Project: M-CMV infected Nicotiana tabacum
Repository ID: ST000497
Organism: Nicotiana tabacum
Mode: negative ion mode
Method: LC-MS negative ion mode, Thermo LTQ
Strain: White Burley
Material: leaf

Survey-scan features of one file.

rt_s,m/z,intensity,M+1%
248,493.8,6.2e2,-
248,635.5,5.8e2,-
248,414.4,4.8e2,-
248,347.2,4.8e2,-
248,263.2,2.3e3,-
248,871.3,1.2e3,81
248,259.0,7.0e2,-
248,684.8,5.8e2,-
248,307.2,5.5e2,-
249,472.4,3.7e3,-
249,317.2,3.4e3,-
249,849.4,3.3e3,54
249,473.4,2.3e3,-
249,453.3,1.3e3,-
249,865.4,1.1e3,-
249,339.2,1.1e3,-
249,459.2,6.7e2,-
249,569.0,6.0e2,-
249,535.6,5.6e2,-
249,917.0,4.9e2,-
249,403.0,2.3e3,-
249,152.1,2.3e3,-
249,843.3,1.8e3,67
249,316.4,1.0e3,-
249,345.2,9.7e2,-
249,218.1,8.9e2,-
249,369.3,8.7e2,-
249,889.1,7.8e2,-
249,486.4,5.9e2,-
249,504.5,5.8e2,-
250,365.2,3.6e3,19
250,677.4,3.3e3,50
250,390.2,1.9e3,-
250,449.2,1.5e3,-
250,200.1,1.4e3,-
250,663.6,9.9e2,-
250,598.4,7.1e2,-
250,693.5,5.5e2,-
250,636.5,5.2e2,-
250,392.5,5.2e2,-
250,154.2,2.2e3,-
250,432.9,2.2e3,-
250,446.8,1.8e3,-
250,389.1,1.1e3,-
250,699.6,1.0e3,-
250,715.4,8.4e2,-
250,108.1,8.3e2,-
250,469.2,7.1e2,-
250,513.5,6.4e2,-
250,834.7,6.0e2,-
250,675.6,4.7e2,-
250,489.1,1.1e3,-
250,280.6,8.5e2,-
250,541.4,7.6e2,-
250,455.2,5.5e2,-
250,676.4,4.9e2,-
251,543.4,6.3e2,-
251,542.5,5.6e2,-
251,507.1,5.0e2,-
251,275.2,2.2e3,22
251,405.3,1.6e3,-
251,270.3,5.7e2,-
251,454.9,5.2e2,-
252,943.2,9.6e2,-
252,577.4,8.4e2,55
252,801.1,8.4e2,-
252,388.9,7.8e2,-
252,271.2,7.3e2,-
252,393.0,7.1e2,-
252,630.2,5.6e2,-
252,763.6,5.6e2,-
252,637.6,5.5e2,-
252,836.4,4.9e2,-
252,203.1,2.7e3,-
253,427.4,1.8e3,25
253,231.0,1.1e3,-
253,839.1,9.0e2,-
253,629.4,7.1e2,-
253,361.2,5.7e2,-
253,619.1,5.3e2,-
253,437.1,4.8e2,-
253,704.9,4.8e2,-
253,266.6,8.5e2,-
253,833.4,7.7e2,-
253,421.2,7.6e2,-
253,891.3,5.3e2,-
253,499.1,5.3e2,-
253,456.2,5.1e2,-
254,333.3,3.3e3,33
254,841.3,1.0e3,-
254,467.3,9.4e2,-
254,376.3,8.4e2,-
254,230.2,8.0e2,-
254,649.4,7.2e2,-
254,317.7,6.1e2,-
254,319.5,5.1e2,-
254,577.0,5.0e2,-
254,144.2,2.0e3,-
254,490.2,6.8e2,-
254,670.4,5.6e2,-
254,661.3,5.5e2,-
254,202.1,5.3e2,-
254,488.2,5.3e2,-
254,462.6,5.3e2,-
254,419.1,5.1e2,-
254,258.1,4.8e2,-
255,403.3,2.0e3,35
255,272.8,1.9e3,-
255,264.3,1.3e3,-
255,236.1,1.3e3,-
255,754.6,6.3e2,-
255,478.7,5.5e2,-
255,873.4,5.2e2,-
255,325.3,1.4e3,-
255,359.1,6.6e2,-
255,337.1,5.8e2,-
255,447.3,5.7e2,-
255,362.3,5.5e2,-
255,464.3,4.9e2,-
255,335.3,4.9e2,-
255,358.0,4.8e2,-
256,821.4,2.5e3,42
256,206.2,7.3e2,-
256,362.6,6.7e2,-
256,550.6,5.8e2,-
256,351.2,5.6e2,-
256,96.4,2.0e3,-
256,689.5,1.3e3,38
256,451.3,8.0e2,-
256,807.5,7.1e2,-
256,561.2,7.1e2,-
256,646.4,6.0e2,-
256,364.5,5.8e2,-
256,502.6,4.7e2,-
257,335.0,1.2e3,29
257,356.6,1.2e3,-
257,618.5,1.1e3,58
257,521.6,5.6e2,-
257,439.2,5.4e2,-
257,267.0,7.1e2,-
257,286.7,6.9e2,-
257,484.7,5.7e2,-
257,430.3,5.5e2,-
257,540.9,4.7e2,-
258,541.4,1.3e3,-
258,819.4,1.3e3,-
258,320.7,5.6e2,-
258,440.9,5.6e2,-
258,409.1,9.0e2,-
258,324.1,6.6e2,-
258,247.0,6.3e2,-
258,808.4,5.6e2,-
258,316.1,5.1e2,-
258,656.7,5.0e2,-
258,303.2,5.0e2,-
259,967.3,4.3e3,46
259,349.4,1.3e3,-
259,245.0,8.0e2,-
259,282.3,6.7e2,-
259,669.3,5.7e2,-
259,559.2,5.5e2,-
259,354.3,5.1e2,-
259,600.9,4.8e2,-
259,525.2,4.7e2,-
259,643.4,2.2e3,40
259,665.4,6.2e2,-
259,326.3,5.7e2,-
259,384.7,5.3e2,-
259,291.2,5.0e2,-
259,706.2,4.8e2,72
259,481.4,4.8e2,-
259,487.0,4.7e2,-
260,278.4,8.2e2,-
260,725.4,6.8e2,-
260,461.2,5.6e2,-
260,705.3,4.7e2,-
260,383.1,1.5e3,20
260,314.6,8.7e2,-
260,569.0,6.6e2,-
260,307.1,5.6e2,-
260,377.1,5.2e2,-
260,661.7,5.1e2,-
260,577.2,5.0e2,-
261,382.9,1.6e3,19
261,471.2,7.1e2,-
261,445.3,6.6e2,-
261,686.7,5.0e2,-
261,687.4,1.7e3,46
261,373.0,1.1e3,-
262,349.3,3.1e3,-
262,371.3,2.4e3,-
262,835.4,2.2e3,46
262,715.1,1.2e3,-
262,370.6,9.2e2,-
262,536.9,6.3e2,-
262,432.9,5.9e2,-
262,501.1,5.5e2,-
262,534.7,5.3e2,-
262,933.3,5.2e2,-
262,679.4,4.9e2,-
